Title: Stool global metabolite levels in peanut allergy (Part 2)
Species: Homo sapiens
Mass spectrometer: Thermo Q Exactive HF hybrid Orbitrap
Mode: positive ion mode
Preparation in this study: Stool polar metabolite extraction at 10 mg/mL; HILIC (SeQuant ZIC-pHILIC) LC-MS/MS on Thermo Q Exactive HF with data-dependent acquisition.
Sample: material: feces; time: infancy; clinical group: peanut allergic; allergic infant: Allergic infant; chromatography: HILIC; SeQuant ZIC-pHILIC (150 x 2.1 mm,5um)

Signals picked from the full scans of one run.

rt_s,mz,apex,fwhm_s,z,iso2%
505,183.0657,1.1e5,34,-,-
505,411.2259,1.1e5,14,-,-
505,354.2865,1.0e5,19,-,-
505,566.1717,1.0e5,35,-,-
505,124.0399,1.0e5,14,-,-
505,169.0589,9.8e4,7,-,-
505,156.5958,9.0e4,13,-,-
507,129.0664,3.5e5,6,-,-
507,565.1737,3.1e5,36,1,-
507,163.1333,2.1e5,36,-,-
507,214.0904,2.0e5,29,-,-
507,81.0535,1.5e5,49,-,-
507,157.0392,1.3e5,12,-,-
507,227.1144,1.0e5,7,-,-
507,82.0530,9.9e4,9,-,-
507,168.0871,8.7e4,11,-,-
508,236.1135,4.6e5,23,-,-
508,139.1196,3.9e5,7,-,-
508,289.0878,3.0e5,16,-,-
508,173.0426,2.8e5,13,-,-
508,426.1894,2.5e5,7,1,-
508,305.1719,2.4e5,20,-,-
508,398.1636,2.3e5,17,1,-
508,415.1894,2.1e5,19,-,-
508,223.0904,2.1e5,17,-,-
508,189.0878,2.0e5,7,-,-
508,198.0225,2.0e5,11,-,-
508,352.1256,1.9e5,13,-,-
508,352.1215,1.8e5,19,-,-
508,182.0929,1.5e5,10,-,-
508,270.0984,1.5e5,19,-,-
508,238.0930,1.4e5,18,-,-
508,161.0811,1.3e5,10,-,-
508,178.0717,1.2e5,13,-,-
508,239.1249,1.2e5,7,-,-
508,156.9897,1.2e5,15,-,-
508,235.0804,1.0e5,11,-,-
508,186.1126,1.0e5,17,-,-
508,175.0801,9.7e4,7,-,-
508,237.0881,9.6e4,32,-,-
508,156.0662,9.1e4,6,-,-
510,420.1453,4.7e5,16,1,-
510,199.0639,3.5e5,11,-,-
510,245.0815,3.5e5,20,-,-
510,223.0921,3.2e5,14,-,-
510,207.0800,2.3e5,13,-,-
510,243.0762,2.2e5,13,-,-
510,171.1496,2.0e5,41,-,-
510,415.1945,1.8e5,20,-,-
510,219.1062,1.8e5,9,-,-
510,222.0372,1.8e5,17,-,-
510,224.1005,1.6e5,15,-,-
510,133.1058,1.6e5,17,-,-
510,247.1104,1.6e5,14,-,-
510,254.1120,1.6e5,10,-,-
510,270.1339,1.4e5,15,-,-
510,204.0339,1.4e5,19,-,-
510,318.1671,1.1e5,11,-,-
510,216.0875,1.0e5,27,-,-
510,222.1589,1.0e5,18,-,-
511,145.0475,4.6e5,15,-,-
511,170.0427,4.3e5,13,-,-
511,420.1495,3.6e5,16,1,-
511,126.0555,3.2e5,14,-,-
511,90.0920,1.4e5,16,-,-
511,84.0449,1.2e5,21,-,-
511,123.0659,1.1e5,10,-,-
513,133.0322,2.1e5,6,-,-
513,152.0546,1.6e5,7,-,-
513,270.1366,1.2e5,13,-,-
513,239.1224,1.1e5,13,-,-
513,306.1197,1.1e5,14,-,-
513,235.0934,1.1e5,11,-,-
513,111.0447,1.0e5,10,-,-
513,161.0813,9.5e4,8,-,-
514,465.1671,5.1e5,13,1,-
514,465.1712,4.6e5,15,1,-
514,154.0502,3.9e5,14,-,-
514,243.0783,2.2e5,13,-,-
514,198.0876,2.2e5,12,-,-
514,136.0429,1.7e5,10,-,-
514,252.1088,1.6e5,21,-,-
514,306.1166,1.5e5,19,-,-
514,87.0448,1.0e5,13,-,-
514,285.1039,9.6e4,13,-,-
514,242.1243,9.4e4,7,-,-
514,277.1744,9.0e4,30,-,-
514,476.1904,8.8e4,15,-,-
515,244.0913,4.5e5,17,-,-
515,119.0168,2.8e5,11,-,-
515,565.1679,2.7e5,45,-,-
515,126.0554,2.6e5,10,-,-
515,136.0432,2.4e5,10,-,-
515,289.0908,2.0e5,21,-,-
515,96.0451,1.7e5,14,-,-
515,222.1564,1.6e5,17,-,-
515,476.1849,1.3e5,14,-,-
515,198.0980,1.2e5,15,-,-
515,98.0605,1.1e5,13,-,-
515,188.1285,1.0e5,10,-,-
515,285.1073,9.9e4,12,-,-
515,192.1060,9.8e4,14,-,-
515,84.0452,9.6e4,15,-,-
517,244.0937,2.8e5,19,-,-
517,331.2357,1.2e5,47,-,-
517,190.1289,9.0e4,6,-,-
517,337.1617,8.7e4,13,-,-
518,156.0773,6.0e5,13,-,-
518,153.0411,4.0e5,14,-,-
518,194.1025,3.2e5,27,-,-
518,198.0881,1.9e5,10,-,-
518,130.0868,1.7e5,8,-,-
518,176.1286,1.6e5,16,-,-
518,357.0896,1.5e5,15,-,-
518,198.0971,1.4e5,20,-,-
518,162.1126,1.4e5,34,-,-
518,345.1284,1.2e5,20,-,-
518,307.0736,1.0e5,13,-,-
520,236.1484,3.8e5,18,-,-
520,101.0715,3.6e5,14,-,-
520,205.1188,2.4e5,13,-,-
520,128.0540,1.8e5,9,-,-
520,206.1384,1.3e5,13,-,-
520,275.1220,9.2e4,18,-,-
521,133.0612,6.5e5,11,-,-
521,168.0659,5.6e5,22,-,-
521,90.0557,3.1e5,15,-,-
521,182.0676,2.7e5,14,-,-
521,319.1015,1.7e5,24,-,-
521,200.0898,1.6e5,15,-,-
521,172.0717,1.5e5,16,-,-
521,331.2318,1.5e5,23,-,-
521,247.0796,1.4e5,19,-,-
521,357.0939,1.3e5,13,-,-
521,114.0556,1.1e5,7,-,-
521,336.1113,9.6e4,20,-,-
521,277.1771,9.5e4,22,-,-
521,286.0918,9.3e4,20,-,-
523,236.1501,4.4e5,16,-,-
523,89.1079,3.7e5,16,-,-
523,102.0556,2.8e5,11,-,-
523,214.0910,2.2e5,30,-,-
523,180.0870,1.6e5,15,-,-
523,257.1311,1.6e5,15,-,-
523,172.0723,1.5e5,17,-,-
523,88.0400,1.0e5,7,-,-
523,314.1460,1.0e5,27,-,-
523,245.0618,9.7e4,25,-,-
523,187.0607,9.0e4,17,-,-
524,171.1132,5.0e5,58,-,-
524,203.0529,4.6e5,18,-,-
524,213.0989,3.9e5,43,-,-
524,234.1335,2.6e5,18,1,-
524,246.0964,2.2e5,15,-,-
524,139.0183,2.1e5,7,-,-
524,234.0760,2.0e5,38,-,-
524,130.0504,2.0e5,14,-,-
524,221.1140,1.9e5,15,-,-
524,81.0454,1.8e5,12,-,-
524,213.0668,9.3e4,18,-,-
527,127.0245,1.0e5,14,-,-
527,122.0720,9.8e4,11,-,-
528,203.0534,5.3e5,17,-,-
528,223.1010,5.1e5,8,-,-
528,192.0869,3.9e5,20,-,-
528,234.0963,3.8e5,15,-,-
528,89.1080,3.2e5,37,-,-
528,139.0183,2.6e5,5,-,-
528,234.1345,2.3e5,10,-,-
528,247.0799,1.7e5,17,-,-
528,182.1026,1.6e5,7,-,-
528,205.1384,1.6e5,15,-,-
528,256.0805,1.4e5,8,-,-
528,85.0402,1.4e5,18,-,-
528,314.1426,1.2e5,27,-,-
528,259.0803,1.2e5,40,-,-
528,258.1346,1.2e5,18,-,-
528,160.0806,1.1e5,14,-,-
528,158.0647,9.9e4,10,-,-
529,206.0451,5.5e5,11,1,-
529,152.0571,4.7e5,11,-,-
529,234.0979,4.4e5,14,-,-
529,199.0693,3.7e5,11,-,-
529,100.0400,2.7e5,11,-,-
529,203.1032,2.6e5,33,-,-
529,234.0782,2.3e5,28,-,-
529,201.0872,2.1e5,15,-,-
529,319.0983,2.0e5,24,-,-
529,201.0878,1.8e5,10,-,-
529,118.0505,1.7e5,18,-,-
529,129.0552,1.3e5,14,-,-
529,246.0935,1.2e5,15,-,-
529,258.1323,1.2e5,23,-,-
531,144.9825,5.2e5,24,-,-
531,188.0921,4.5e5,11,-,-
531,214.0915,1.7e5,28,-,-
531,149.0813,1.4e5,18,-,-
531,193.0703,1.2e5,10,-,-
531,228.1064,1.0e5,11,-,-
531,318.0856,8.8e4,16,-,-
532,287.0749,2.4e5,28,1,-
532,287.0720,2.2e5,33,1,-
532,154.1343,1.9e5,14,-,-
532,265.0902,1.2e5,19,-,-
532,263.1588,1.0e5,20,-,-
532,328.1483,9.2e4,13,-,-
532,173.0924,8.8e4,17,-,-
534,190.0715,4.6e5,14,-,-
534,130.0591,4.4e5,7,-,-
534,292.1011,3.8e5,13,-,-
534,233.0642,2.7e5,14,-,-
534,309.1308,2.6e5,13,-,-
534,233.0619,2.2e5,13,-,-
534,319.1596,2.2e5,12,-,-
534,274.0904,1.5e5,18,-,-
534,160.1332,1.4e5,19,-,-
534,354.1412,1.3e5,24,-,-
534,150.0764,1.3e5,17,-,-
534,306.1641,1.3e5,10,-,-
534,228.1088,1.2e5,10,-,-
534,101.0602,1.1e5,10,-,-
534,306.1674,1.1e5,13,-,-
534,354.1373,1.0e5,14,-,-
534,103.0508,9.6e4,10,-,-
534,314.0860,9.6e4,10,-,-
534,95.0609,9.2e4,21,-,-
534,220.1049,9.2e4,15,-,-
535,292.1039,3.8e5,14,-,-
535,288.2013,2.6e5,25,-,-
535,187.0581,2.3e5,17,-,-
535,152.1284,2.1e5,24,-,-
535,182.1028,1.9e5,10,-,-
535,154.1336,1.7e5,6,-,-
535,191.1034,1.7e5,11,-,-
535,140.0345,1.4e5,14,-,-
535,265.0931,1.2e5,12,-,-
535,113.0604,1.2e5,12,-,-
535,274.0933,1.1e5,17,-,-
535,235.0936,1.1e5,18,-,-
535,160.0612,1.1e5,17,-,-
535,227.1149,1.1e5,13,-,-
535,245.1595,9.8e4,31,-,-
535,245.1620,9.4e4,32,-,-
535,131.0705,9.4e4,17,-,-
535,164.0672,8.9e4,18,-,-
535,147.0657,8.8e4,14,-,-
537,86.0607,1.9e5,13,-,-
537,165.0760,1.4e5,13,-,-
537,90.0919,1.3e5,23,-,-
537,296.0972,1.2e5,27,-,-
537,202.1082,1.2e5,18,-,-
538,206.0458,5.0e5,8,-,-
538,351.1774,4.8e5,20,1,-
538,132.0930,3.2e5,16,-,-
538,309.1275,2.3e5,16,-,-
538,217.1191,2.3e5,6,-,-
538,184.0612,2.1e5,14,-,-
538,257.0730,2.0e5,13,-,-
538,129.7344,1.9e5,9,-,-
538,205.0980,1.6e5,8,-,-
538,187.1085,1.6e5,14,-,-
538,341.1724,1.5e5,16,-,-
538,130.4395,1.5e5,17,-,-
538,174.1132,1.4e5,4,-,-
538,123.0407,1.4e5,15,-,-
538,192.0876,1.4e5,11,-,-
538,133.1054,1.2e5,14,-,-
538,260.1954,1.1e5,10,-,-
538,235.0913,1.1e5,16,-,-
538,129.7620,1.1e5,14,-,-
538,238.1295,1.0e5,32,-,-
538,214.0830,9.4e4,12,-,-
538,216.0864,9.4e4,21,-,-
538,101.0605,9.3e4,7,-,-
538,230.1034,8.8e4,18,-,-
539,351.1744,5.9e5,17,1,-
539,118.0628,4.6e5,6,-,-
539,128.0458,4.1e5,15,-,-
539,175.0719,3.1e5,4,-,-
539,219.0839,2.3e5,20,-,-
539,162.0550,2.3e5,16,-,-
539,194.1027,2.3e5,13,-,-
539,282.1196,2.2e5,32,-,-
539,144.0659,2.2e5,11,-,-
539,146.9808,2.0e5,16,-,-
539,257.0752,1.9e5,14,-,-
539,310.0934,1.6e5,13,-,-
539,126.0556,1.6e5,21,-,-
539,207.1048,1.5e5,10,-,-
539,310.0970,1.2e5,17,-,-
539,296.1005,1.2e5,20,-,-
539,314.0829,1.2e5,16,-,-
539,341.1759,1.1e5,16,-,-
539,279.1282,1.1e5,7,-,-
539,130.1093,9.7e4,10,-,-
539,421.1801,9.5e4,6,-,-
539,230.1011,9.2e4,22,-,-
541,86.0971,2.0e5,32,-,-
541,227.1128,1.5e5,6,-,-
541,208.1189,1.4e5,21,-,-
541,90.0920,1.3e5,14,-,-
541,95.0246,1.3e5,10,-,-
541,354.2868,1.1e5,18,-,-
541,412.1796,9.7e4,7,-,-
542,131.0838,6.3e5,14,-,-
542,339.1745,4.5e5,19,-,-
542,291.1563,2.4e5,16,-,-
542,282.1166,2.4e5,32,-,-
542,147.0845,2.2e5,6,-,-
542,198.1958,1.8e5,43,-,-
542,129.7356,1.6e5,7,-,-
542,118.0733,1.5e5,13,-,-
542,330.1196,1.3e5,13,-,-
542,239.0506,1.1e5,13,-,-
544,224.0563,5.1e5,14,1,-
544,246.0360,2.0e5,17,-,-
544,159.1128,1.8e5,14,-,-
544,118.0994,1.6e5,16,-,-
544,317.1722,1.4e5,13,-,-
544,208.1173,1.3e5,18,-,-
544,341.1331,1.2e5,10,-,-
544,382.1683,1.1e5,17,-,-
545,162.0555,3.4e5,10,-,-
545,130.1404,2.0e5,17,-,-
545,134.0816,1.8e5,7,-,-
545,117.7820,1.7e5,12,-,-
545,247.0803,1.4e5,6,-,-
545,330.1168,1.3e5,21,-,-
545,197.1026,1.1e5,13,-,-
545,72.0926,9.8e4,16,-,-
545,124.1252,8.9e4,11,-,-
547,190.1067,3.4e5,26,-,-
547,164.0743,1.9e5,7,-,-
547,240.1073,1.8e5,22,-,-
547,130.0682,1.5e5,10,-,-
547,240.1097,1.5e5,19,-,-
547,130.0323,1.5e5,7,-,-
547,128.0709,1.4e5,10,-,-
547,275.0773,1.3e5,10,-,-
547,118.3913,1.2e5,10,-,-
547,310.1754,1.1e5,14,-,-
547,245.0642,1.1e5,43,-,-
548,492.2185,5.2e5,13,1,-
548,339.1778,4.8e5,17,1,-
548,123.0969,2.7e5,13,-,-
548,291.1533,2.6e5,16,-,-
548,246.0381,2.5e5,9,-,-
548,288.2041,2.2e5,27,-,-
548,317.1688,2.0e5,16,-,-
548,277.0880,2.0e5,20,-,-
548,219.0847,1.8e5,13,-,-
548,87.0447,1.5e5,6,-,-
548,298.1159,1.5e5,23,-,-
548,493.2218,1.4e5,11,-,-
548,327.0072,1.3e5,11,-,-
548,304.1375,1.2e5,14,-,-
548,168.0867,9.8e4,10,-,-
548,229.0694,8.9e4,23,-,-
549,262.1382,5.2e5,12,-,-
549,119.0837,4.8e5,17,-,-
549,77.0919,4.8e5,15,-,-
549,224.0541,3.6e5,17,-,-
549,363.1429,3.1e5,14,1,-
549,171.1133,2.8e5,19,-,-
549,275.0744,2.4e5,20,-,-
549,480.2233,2.0e5,9,-,-
549,480.2182,1.7e5,14,-,-
549,272.1322,1.4e5,9,-,-
549,167.0918,1.4e5,12,-,-
549,268.0888,1.2e5,12,-,-
549,118.0687,1.0e5,14,-,-
549,278.1581,9.9e4,4,-,-
549,359.0886,8.8e4,14,-,-
551,262.1407,4.7e5,10,-,-
551,116.0933,4.1e5,5,-,-
551,198.1973,2.8e5,33,1,-
551,162.0757,2.3e5,20,-,-
551,277.0908,2.2e5,17,-,-
551,173.0427,1.6e5,12,-,-
551,251.1414,1.4e5,6,-,-
551,118.1025,1.2e5,12,-,-
551,257.0636,1.1e5,7,-,-
552,217.1536,6.3e5,16,1,-
552,118.0639,5.6e5,6,1,-
552,363.1389,3.8e5,13,1,-
552,164.0745,3.6e5,10,-,-
552,318.1672,3.5e5,16,-,-
552,116.0475,3.4e5,6,-,-
552,144.9825,3.4e5,14,-,-
552,189.0740,2.1e5,15,-,-
552,173.0418,1.7e5,9,-,-
552,177.0876,1.7e5,5,-,-
552,161.0811,1.4e5,12,-,-
552,244.1276,1.3e5,10,-,-
552,345.2262,1.3e5,9,-,-
552,143.0704,1.3e5,8,-,-
552,147.0477,1.2e5,12,-,-
552,123.0410,1.1e5,16,-,-
552,335.1798,9.5e4,6,-,-
552,256.1522,9.4e4,9,-,-
